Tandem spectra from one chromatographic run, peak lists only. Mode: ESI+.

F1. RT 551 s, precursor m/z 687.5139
144.1025 = 3%
156.1369 = 13%
200.1639 = 100%
201.1663 = 13%
202.1630 = 3%
376.2257 = 5%
670.4877 = 17%
671.4864 = 12%
672.4899 = 3%
687.5139 = 24%

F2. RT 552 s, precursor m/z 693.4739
256.1034 = 4%
385.2389 = 4%
387.2298 = 4%
693.4705 = 100%

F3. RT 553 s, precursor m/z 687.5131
100.0746 = 5%
109.1005 = 3%
139.0529 = 3%
156.1375 = 12%
193.1014 = 5%
200.1635 = 100%
201.1691 = 13%
233.1876 = 3%
670.4861 = 27%
671.4887 = 13%
687.5123 = 19%

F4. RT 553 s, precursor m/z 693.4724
201.1663 = 10%
299.1927 = 20%
560.4939 = 11%
693.4709 = 100%

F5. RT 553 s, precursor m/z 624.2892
174.1371 = 5%
421.2324 = 11%
422.2377 = 5%
451.2810 = 7%
455.9871 = 10%
460.2195 = 8%
461.2253 = 7%
472.2218 = 13%
477.9876 = 7%
486.2002 = 8%
486.2397 = 10%
488.2105 = 5%
503.2420 = 15%
504.2106 = 6%
504.2444 = 5%
507.2136 = 6%
513.2222 = 8%
514.2357 = 6%
516.2241 = 10%
535.2716 = 13%
536.2639 = 7%
545.2560 = 88%
546.2543 = 24%
559.2231 = 7%
563.2582 = 8%
564.2708 = 18%
565.2703 = 10%
573.2492 = 33%
574.2492 = 15%
575.2621 = 5%
591.2603 = 9%
605.2762 = 32%
606.2737 = 14%
608.2857 = 5%
622.0277 = 51%
624.2883 = 100%

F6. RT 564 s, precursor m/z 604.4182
135.0444 = 4%
135.0817 = 4%
173.1323 = 4%
178.9993 = 5%
214.9873 = 3%
285.1559 = 5%
431.2755 = 3%
604.4163 = 100%

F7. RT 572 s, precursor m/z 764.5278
217.1286 = 5%
233.1532 = 100%
234.1565 = 32%
259.1789 = 5%
277.1792 = 25%
278.1833 = 10%
521.3450 = 4%
761.4662 = 6%
761.5900 = 6%
764.5298 = 29%

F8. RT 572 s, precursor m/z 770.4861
337.0991 = 10%
767.5342 = 15%
770.4916 = 100%

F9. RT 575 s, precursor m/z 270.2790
172.0975 = 8%
186.1151 = 12%
268.1161 = 11%
270.2792 = 100%

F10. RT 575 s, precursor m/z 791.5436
116.0512 = 3%
160.0797 = 6%
216.1415 = 100%
217.1444 = 17%
218.1395 = 6%
788.4804 = 5%
791.5493 = 13%

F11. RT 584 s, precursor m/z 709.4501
216.1414 = 22%
217.1439 = 10%
219.1381 = 9%
309.2856 = 8%
349.1625 = 9%
493.3120 = 55%
494.3122 = 25%
496.3319 = 5%
519.3298 = 54%
520.3344 = 10%
707.5068 = 7%
707.9305 = 5%
709.4506 = 100%

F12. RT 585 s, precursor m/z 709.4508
188.1475 = 5%
216.1419 = 15%
217.1434 = 5%
218.1370 = 20%
425.2913 = 5%
493.3133 = 63%
493.3638 = 7%
494.3136 = 21%
495.3138 = 8%
519.3293 = 30%
520.3316 = 10%
521.3360 = 5%
707.4507 = 5%
707.5018 = 6%
709.4515 = 100%

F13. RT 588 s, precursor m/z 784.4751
134.0919 = 5%
185.1333 = 5%
225.1651 = 6%
251.1748 = 3%
265.1949 = 3%
293.1866 = 5%
320.1685 = 4%
321.1806 = 3%
336.2229 = 3%
337.1023 = 4%
354.2390 = 10%
530.3251 = 7%
531.3371 = 3%
637.4416 = 3%
664.4317 = 72%
665.0862 = 3%
665.4363 = 42%
666.4427 = 11%
667.4219 = 4%
724.4552 = 50%
725.4558 = 17%
726.4647 = 10%
781.5670 = 5%
784.4753 = 100%

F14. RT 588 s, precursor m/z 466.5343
254.1013 = 4%
466.5335 = 100%

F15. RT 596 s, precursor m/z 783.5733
189.0118 = 3%
281.1694 = 4%
301.1380 = 9%
302.1459 = 2%
393.2982 = 100%
394.3011 = 25%
395.3017 = 6%
413.2677 = 41%
414.2704 = 16%
415.2677 = 3%
530.3318 = 3%
664.4385 = 5%
724.4451 = 2%

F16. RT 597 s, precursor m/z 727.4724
249.1668 = 6%
254.1021 = 14%
255.1077 = 4%
335.2234 = 8%
337.1053 = 100%
338.1059 = 18%
393.2936 = 5%
413.2717 = 5%
457.1917 = 6%
494.5658 = 5%
495.2914 = 11%
666.4481 = 9%
667.4528 = 11%
723.4458 = 7%
724.4511 = 6%
725.4478 = 8%
727.4819 = 9%

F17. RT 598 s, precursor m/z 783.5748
189.0167 = 2%
301.1410 = 5%
302.1467 = 3%
393.2981 = 100%
394.2999 = 32%
395.3087 = 5%
413.2661 = 49%
414.2683 = 17%
415.2739 = 5%
447.2721 = 3%
664.4291 = 2%

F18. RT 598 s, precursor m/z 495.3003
169.1027 = 3%
413.2642 = 5%
414.2724 = 15%
415.2685 = 4%
478.4250 = 3%
495.3017 = 100%

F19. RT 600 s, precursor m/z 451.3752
413.2677 = 100%
414.2770 = 14%
449.3272 = 5%
451.3760 = 68%

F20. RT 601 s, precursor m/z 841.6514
131.0873 = 5%
228.1461 = 8%
255.1213 = 12%
259.1657 = 19%
260.1693 = 6%
299.1977 = 8%
301.1430 = 8%
315.1492 = 5%
387.2089 = 9%
413.2673 = 100%
414.2711 = 34%
450.3353 = 8%
451.3739 = 49%
452.3830 = 19%
453.3813 = 8%
796.5214 = 7%
838.5576 = 12%

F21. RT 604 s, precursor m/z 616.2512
251.1619 = 100%
252.1678 = 17%
253.1645 = 3%
277.1468 = 3%
279.1896 = 2%
336.2141 = 29%
337.2187 = 5%
614.2527 = 53%
616.2519 = 59%

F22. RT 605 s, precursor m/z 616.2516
216.1384 = 4%
251.1618 = 100%
252.1664 = 8%
279.1946 = 4%
336.2143 = 27%
337.2209 = 10%
613.4410 = 2%
614.2546 = 50%
614.3683 = 2%
614.4195 = 4%
616.2475 = 64%

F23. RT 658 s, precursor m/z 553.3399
296.2870 = 5%
298.3329 = 5%
441.2185 = 9%
497.2778 = 100%
498.2844 = 27%
499.2874 = 16%
534.5184 = 11%
550.4802 = 8%
551.3660 = 6%
551.5002 = 6%
551.6287 = 8%

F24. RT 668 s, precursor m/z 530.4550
253.0973 = 7%
527.4203 = 7%
528.3955 = 6%
530.4567 = 100%

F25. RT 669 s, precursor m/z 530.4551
254.0996 = 5%
266.2780 = 4%
515.4459 = 5%
528.4973 = 4%
530.4539 = 100%

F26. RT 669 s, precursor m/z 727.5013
474.3913 = 5%
641.4757 = 4%
685.4367 = 100%
685.5303 = 6%
686.4398 = 60%
687.4414 = 24%
688.4414 = 6%
724.5918 = 4%

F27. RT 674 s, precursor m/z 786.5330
123.0913 = 12%
124.0869 = 100%
125.0870 = 17%
126.1042 = 2%
307.2618 = 3%
552.3307 = 2%
663.4467 = 8%
664.4692 = 2%
685.4389 = 3%
784.5137 = 2%

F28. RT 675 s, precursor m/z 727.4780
685.4364 = 100%
686.4387 = 56%
687.4403 = 13%
688.4472 = 2%

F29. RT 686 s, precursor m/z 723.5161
327.0805 = 8%
685.4363 = 100%
686.4364 = 20%
719.4889 = 6%
719.5368 = 7%
720.4936 = 15%
721.5079 = 14%
721.6143 = 6%
723.5143 = 52%

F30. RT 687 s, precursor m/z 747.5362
255.2311 = 5%
256.2370 = 11%
743.5852 = 5%
744.5755 = 4%
745.5119 = 4%
747.5355 = 100%

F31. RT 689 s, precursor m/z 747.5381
216.9273 = 4%
255.2348 = 8%
256.2323 = 6%
709.3867 = 5%
743.5751 = 12%
744.5630 = 5%
745.5421 = 5%
747.5370 = 100%

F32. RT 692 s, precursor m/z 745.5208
95.0866 = 4%
161.1352 = 3%
179.1442 = 5%
209.1158 = 3%
251.1602 = 20%
252.1666 = 4%
255.2342 = 7%
256.2408 = 2%
267.1931 = 3%
291.1927 = 5%
431.3136 = 3%
463.3379 = 4%
464.3394 = 4%
495.3591 = 5%
496.3737 = 3%
517.3500 = 44%
518.3525 = 19%
519.3500 = 7%
741.5588 = 4%
742.5804 = 3%
742.7041 = 3%
743.4946 = 3%
743.7176 = 2%
745.5220 = 100%

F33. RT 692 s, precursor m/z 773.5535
111.0892 = 5%
281.2444 = 6%
282.2541 = 6%
283.2574 = 3%
411.3635 = 3%
769.6039 = 6%
770.5908 = 7%
773.5526 = 100%

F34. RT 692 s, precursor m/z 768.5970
165.0897 = 5%
233.1873 = 14%
234.2011 = 8%
277.2166 = 8%
281.2470 = 100%
282.2523 = 17%
727.4849 = 5%
728.4946 = 8%
766.7319 = 5%
768.5974 = 77%

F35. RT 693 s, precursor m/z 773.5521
111.0938 = 4%
191.1070 = 3%
199.0906 = 4%
281.2465 = 8%
282.2476 = 10%
283.2577 = 4%
769.6146 = 6%
771.4716 = 4%
771.5243 = 3%
771.5869 = 5%
773.5532 = 100%

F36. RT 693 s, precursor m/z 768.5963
119.0857 = 6%
133.0844 = 8%
233.1875 = 23%
267.1515 = 5%
277.2153 = 8%
281.2471 = 100%
282.2516 = 34%
283.2544 = 9%
727.4741 = 13%
766.7039 = 11%
768.5952 = 73%

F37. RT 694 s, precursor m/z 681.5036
181.1575 = 100%
182.1620 = 7%
297.2047 = 25%
298.2055 = 9%
403.2463 = 7%
439.2042 = 13%
440.1997 = 11%
495.2590 = 22%
496.2758 = 6%
515.2457 = 6%
551.3293 = 5%
607.4009 = 6%
622.4709 = 12%
623.4600 = 8%
663.4484 = 11%
664.4532 = 9%
679.5292 = 11%
679.5877 = 7%
681.5129 = 7%

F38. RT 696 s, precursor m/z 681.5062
181.1584 = 100%
182.1609 = 8%
297.2063 = 23%
298.2117 = 10%
335.2165 = 6%
439.2128 = 5%
440.2077 = 6%
495.2664 = 14%
515.2437 = 4%
516.2433 = 3%
622.4662 = 8%
663.4529 = 8%
664.4592 = 7%
665.4498 = 4%
679.4924 = 5%
679.5808 = 4%

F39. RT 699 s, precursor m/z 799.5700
136.0881 = 3%
137.1047 = 5%
269.2512 = 4%
277.2125 = 2%
307.2648 = 6%
308.2678 = 7%
309.2720 = 5%
795.5752 = 3%
795.6220 = 5%
796.5518 = 3%
796.7288 = 3%
797.5891 = 3%
799.5707 = 100%

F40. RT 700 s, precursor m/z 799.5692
307.2607 = 4%
311.2998 = 3%
795.6079 = 3%
796.6320 = 5%
796.6995 = 4%
797.5667 = 4%
797.6135 = 4%
799.5687 = 100%

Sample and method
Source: Cyanobacteria
Acquired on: maXis
Dataset: Cyanobacteria Plate 32 33 34
Keywords: cyanobacterial extracts
